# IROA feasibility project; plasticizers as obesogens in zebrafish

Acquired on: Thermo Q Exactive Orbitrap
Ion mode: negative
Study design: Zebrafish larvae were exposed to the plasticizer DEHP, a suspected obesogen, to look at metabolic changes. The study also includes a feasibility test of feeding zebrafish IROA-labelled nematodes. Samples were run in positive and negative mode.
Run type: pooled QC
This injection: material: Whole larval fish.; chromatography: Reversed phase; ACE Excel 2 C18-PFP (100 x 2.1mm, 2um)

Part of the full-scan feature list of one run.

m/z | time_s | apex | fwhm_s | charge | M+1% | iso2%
140.986 | 256 | 1.7e4 | 2 | - | - | -
127.015 | 256 | 1.3e4 | 4 | - | - | -
89.075 | 257 | 9.7e4 | 1 | - | - | -
88.899 | 257 | 7.7e4 | 4 | - | - | -
111.973 | 258 | 1.6e4 | 2 | - | - | -
100.988 | 258 | 5.0e4 | 3 | - | - | -
115.999 | 258 | 1.2e4 | 1 | - | - | -
100.985 | 260 | 1.8e4 | 1 | - | - | -
197.940 | 260 | 1.1e4 | 3 | - | - | -
157.979 | 260 | 1.4e4 | 1 | - | - | -
156.962 | 260 | 1.3e4 | 10 | - | - | -
536.897 | 260 | 1.3e4 | 2 | - | - | -
88.901 | 261 | 3.6e4 | 2 | - | - | -
248.960 | 261 | 1.7e4 | 2 | - | - | -
344.880 | 261 | 1.4e4 | 2 | - | - | -
330.922 | 261 | 1.3e4 | 2 | - | - | -
268.953 | 262 | 2.1e4 | 4 | - | - | -
178.957 | 262 | 1.7e4 | 1 | - | - | -
224.963 | 262 | 2.1e4 | 3 | - | - | -
100.988 | 262 | 5.0e4 | 4 | - | - | -
238.877 | 262 | 1.4e4 | 1 | - | - | -
524.863 | 262 | 1.1e4 | 4 | - | - | -
446.898 | 262 | 1.3e4 | 2 | - | - | -
132.030 | 262 | 1.9e4 | 2 | - | - | -
238.891 | 263 | 3.3e4 | 40 | - | - | -
150.962 | 263 | 1.9e4 | 2 | - | - | -
219.949 | 263 | 1.1e4 | 5 | - | - | -
88.899 | 263 | 7.9e4 | 2 | - | - | -
198.894 | 263 | 1.7e4 | 3 | - | - | -
100.988 | 263 | 4.9e4 | 2 | - | - | -
229.963 | 263 | 1.3e4 | 3 | - | - | -
178.977 | 263 | 1.2e4 | 2 | - | - | -
328.907 | 264 | 1.9e4 | 4 | - | - | -
184.970 | 264 | 1.4e4 | 2 | - | - | -
221.940 | 265 | 1.8e4 | 1 | - | - | -
156.962 | 265 | 1.2e4 | 3 | - | - | -
88.899 | 265 | 7.4e4 | 1 | - | - | -
178.949 | 265 | 2.0e4 | 2 | - | - | -
308.915 | 265 | 1.5e4 | 3 | - | - | -
246.944 | 265 | 1.9e4 | 2 | - | - | -
308.930 | 266 | 1.2e4 | 10 | - | - | -
242.907 | 266 | 1.0e4 | 5 | - | - | -
84.990 | 266 | 9.5e4 | 325 | - | - | -
157.978 | 266 | 1.2e4 | 1 | - | - | -
88.901 | 267 | 5.6e4 | 2 | - | - | -
100.988 | 267 | 5.5e4 | 3 | - | - | -
197.940 | 268 | 1.1e4 | 7 | - | - | -
216.939 | 268 | 1.1e4 | 3 | - | - | -
133.014 | 269 | 1.8e4 | 6 | - | - | -
127.015 | 269 | 1.2e4 | 3 | - | - | -
152.978 | 270 | 2.0e4 | 6 | - | - | -
298.916 | 270 | 1.6e4 | 1 | - | - | -
88.901 | 270 | 4.8e4 | 1 | - | - | -
148.025 | 270 | 1.3e4 | 2 | - | - | -
536.897 | 271 | 1.3e4 | 1 | - | - | -
328.907 | 271 | 1.9e4 | 2 | - | - | -
166.924 | 271 | 1.7e4 | 2 | - | - | -
178.977 | 271 | 1.5e4 | 3 | - | - | -
231.978 | 271 | 1.3e4 | 5 | - | - | -
148.943 | 271 | 1.3e4 | 3 | - | - | -
263.939 | 272 | 1.1e4 | 2 | - | - | -
259.876 | 272 | 2.7e4 | 12 | - | - | -
144.976 | 272 | 1.6e4 | 2 | - | - | -
88.899 | 273 | 9.6e4 | 2 | - | - | -
138.965 | 273 | 2.8e4 | 25 | - | - | -
344.880 | 273 | 1.3e4 | 6 | - | - | -
219.893 | 273 | 1.9e4 | 2 | - | - | -
229.963 | 273 | 1.3e4 | 6 | - | - | -
100.988 | 273 | 5.5e4 | 4 | - | - | -
278.980 | 274 | 2.4e4 | 7 | - | - | -
196.941 | 274 | 1.2e4 | 6 | - | - | -
328.907 | 274 | 1.8e4 | 3 | - | - | -
120.002 | 274 | 1.3e4 | 1 | - | - | -
340.938 | 275 | 1.7e4 | 3 | - | - | -
374.912 | 275 | 1.7e4 | 2 | - | - | -
100.985 | 275 | 1.6e4 | 1 | - | - | -
115.015 | 275 | 1.6e4 | 4 | - | - | -
352.931 | 275 | 1.4e4 | 2 | - | - | -
242.907 | 275 | 1.4e4 | 2 | - | - | -
92.007 | 275 | 5.5e4 | 47 | - | - | -
102.020 | 275 | 1.2e4 | 1 | - | - | -
89.076 | 276 | 7.3e4 | 2 | - | - | -
88.901 | 276 | 6.8e4 | 4 | - | - | -
100.988 | 276 | 4.9e4 | 5 | - | - | -
212.966 | 276 | 1.2e4 | 2 | - | - | -
88.899 | 276 | 8.7e4 | 3 | - | - | -
238.878 | 277 | 1.9e4 | 4 | - | - | -
127.015 | 277 | 1.2e4 | 2 | - | - | -
144.945 | 277 | 1.2e4 | 24 | - | - | -
88.901 | 278 | 9.0e4 | 1 | - | - | -
128.980 | 278 | 5.7e4 | 254 | - | - | -
156.962 | 278 | 1.3e4 | 1 | - | - | -
440.884 | 279 | 1.4e4 | 2 | - | - | -
100.985 | 279 | 1.8e4 | 1 | - | - | -
157.979 | 279 | 1.2e4 | 6 | - | - | -
144.976 | 279 | 1.9e4 | 2 | - | - | -
150.962 | 279 | 1.6e4 | 2 | - | - | -
160.918 | 279 | 1.4e4 | 1 | - | - | -
308.915 | 280 | 1.4e4 | 2 | - | - | -
248.960 | 280 | 1.7e4 | 1 | - | - | -
88.899 | 280 | 8.7e4 | 2 | - | - | -
100.988 | 280 | 5.6e4 | 2 | - | - | -
115.999 | 280 | 1.3e4 | 7 | - | - | -
313.946 | 281 | 1.2e4 | 5 | - | - | -
88.901 | 281 | 5.3e4 | 2 | - | - | -
286.934 | 281 | 1.2e4 | 4 | - | - | -
222.936 | 281 | 1.4e4 | 2 | - | - | -
263.939 | 282 | 1.2e4 | 5 | - | - | -
100.988 | 282 | 5.3e4 | 4 | - | - | -
140.986 | 282 | 1.5e4 | 3 | - | - | -
446.899 | 282 | 1.4e4 | 6 | - | - | -
94.980 | 283 | 1.6e4 | 3 | - | - | -
88.899 | 283 | 9.3e4 | 2 | - | - | -
92.007 | 283 | 5.2e4 | 4 | - | - | -
178.977 | 283 | 1.2e4 | 7 | - | - | -
89.077 | 283 | 4.9e4 | 1 | - | - | -
374.912 | 283 | 1.8e4 | 3 | - | - | -
148.954 | 283 | 2.3e4 | 16 | - | - | -
318.829 | 283 | 1.1e4 | 2 | - | - | -
259.876 | 284 | 2.9e4 | 3 | - | - | -
530.879 | 285 | 1.8e4 | 2 | - | - | -
222.947 | 285 | 1.7e4 | 1 | - | - | -
180.999 | 285 | 1.4e4 | 4 | - | - | -
308.930 | 285 | 1.2e4 | 10 | - | - | -
197.940 | 286 | 1.2e4 | 2 | - | - | -
219.893 | 286 | 1.7e4 | 1 | - | - | -
78.958 | 286 | 1.6e4 | 2 | - | - | -
148.943 | 286 | 1.2e4 | 4 | - | - | -
100.988 | 287 | 4.3e4 | 1 | - | - | -
82.971 | 287 | 1.5e4 | 2 | - | - | -
92.007 | 287 | 5.4e4 | 45 | - | - | -
307.928 | 287 | 3.4e4 | 125 | - | - | -
144.923 | 287 | 1.6e4 | 2 | - | - | -
178.977 | 287 | 1.1e4 | 2 | - | - | -
215.009 | 288 | 2.4e4 | 1 | - | - | -
208.947 | 288 | 1.6e4 | 2 | - | - | -
121.030 | 288 | 1.7e4 | 2 | - | - | -
78.958 | 289 | 1.9e4 | 1 | - | - | -
308.915 | 289 | 1.4e4 | 2 | - | - | -
203.983 | 289 | 1.2e4 | 2 | - | - | -
100.988 | 290 | 5.2e4 | 4 | - | - | -
352.931 | 290 | 1.3e4 | 1 | - | - | -
100.988 | 291 | 4.4e4 | 1 | - | - | -
536.897 | 291 | 1.2e4 | 5 | - | - | -
221.941 | 291 | 1.8e4 | 3 | - | - | -
230.975 | 292 | 1.3e4 | 4 | - | - | -
219.949 | 292 | 1.4e4 | 2 | - | - | -
114.989 | 292 | 1.2e4 | 8 | - | - | -
82.971 | 292 | 1.5e4 | 2 | - | - | -
100.988 | 292 | 5.0e4 | 1 | - | - | -
103.003 | 292 | 1.6e4 | 2 | - | - | -
524.863 | 292 | 1.3e4 | 2 | - | - | -
208.917 | 292 | 1.5e4 | 1 | - | - | -
94.980 | 293 | 1.3e4 | 13 | - | - | -
100.988 | 293 | 4.7e4 | 1 | - | - | -
440.885 | 293 | 1.4e4 | 1 | - | - | -
150.962 | 293 | 1.9e4 | 2 | - | - | -
101.007 | 294 | 1.2e4 | 2 | - | - | -
100.988 | 294 | 6.1e4 | 2 | - | - | -
118.987 | 294 | 3.1e4 | 64 | - | - | -
312.895 | 294 | 2.2e4 | 3 | - | - | -
231.978 | 294 | 1.2e4 | 7 | - | - | -
186.965 | 294 | 5.9e4 | 240 | - | - | -
130.014 | 294 | 1.4e4 | 2 | - | - | -
446.898 | 295 | 1.4e4 | 2 | - | - | -
160.918 | 295 | 1.2e4 | 3 | - | - | -
88.899 | 295 | 9.5e4 | 2 | - | - | -
224.963 | 295 | 2.3e4 | 3 | - | - | -
102.948 | 295 | 1.1e4 | 3 | - | - | -
180.999 | 295 | 1.1e4 | 2 | - | - | -
88.901 | 295 | 8.5e4 | 2 | - | - | -
136.932 | 296 | 1.2e4 | 5 | - | - | -
160.842 | 296 | 1.2e4 | 3 | - | - | -
278.980 | 296 | 2.2e4 | 6 | - | - | -
100.988 | 296 | 4.6e4 | 2 | - | - | -
127.015 | 296 | 1.2e4 | 1 | - | - | -
93.008 | 297 | 2.8e4 | 58 | - | - | -
238.877 | 297 | 1.6e4 | 3 | - | - | -
150.963 | 297 | 2.0e4 | 2 | - | - | -
198.894 | 297 | 1.7e4 | 2 | - | - | -
256.902 | 298 | 1.2e4 | 2 | - | - | -
302.898 | 298 | 1.6e4 | 1 | - | - | -
102.949 | 298 | 1.2e4 | 2 | - | - | -
286.933 | 298 | 1.1e4 | 14 | - | - | -
344.880 | 298 | 1.3e4 | 1 | - | - | -
89.077 | 299 | 2.3e4 | 2 | - | - | -
88.967 | 299 | 9.6e4 | 1 | - | - | -
78.958 | 299 | 1.9e4 | 1 | - | - | -
100.988 | 300 | 5.2e4 | 5 | - | - | -
308.915 | 300 | 1.4e4 | 2 | - | - | -
144.945 | 300 | 1.2e4 | 5 | - | - | -
196.941 | 300 | 1.2e4 | 2 | - | - | -
178.977 | 300 | 1.4e4 | 4 | - | - | -
374.912 | 301 | 1.6e4 | 2 | - | - | -
302.899 | 301 | 1.2e4 | 1 | - | - | -
256.902 | 301 | 1.2e4 | 3 | - | - | -
133.014 | 302 | 1.9e4 | 3 | - | - | -
114.019 | 302 | 1.7e4 | 2 | - | - | -
144.976 | 302 | 2.0e4 | 1 | - | - | -
115.999 | 302 | 1.2e4 | 12 | - | - | -
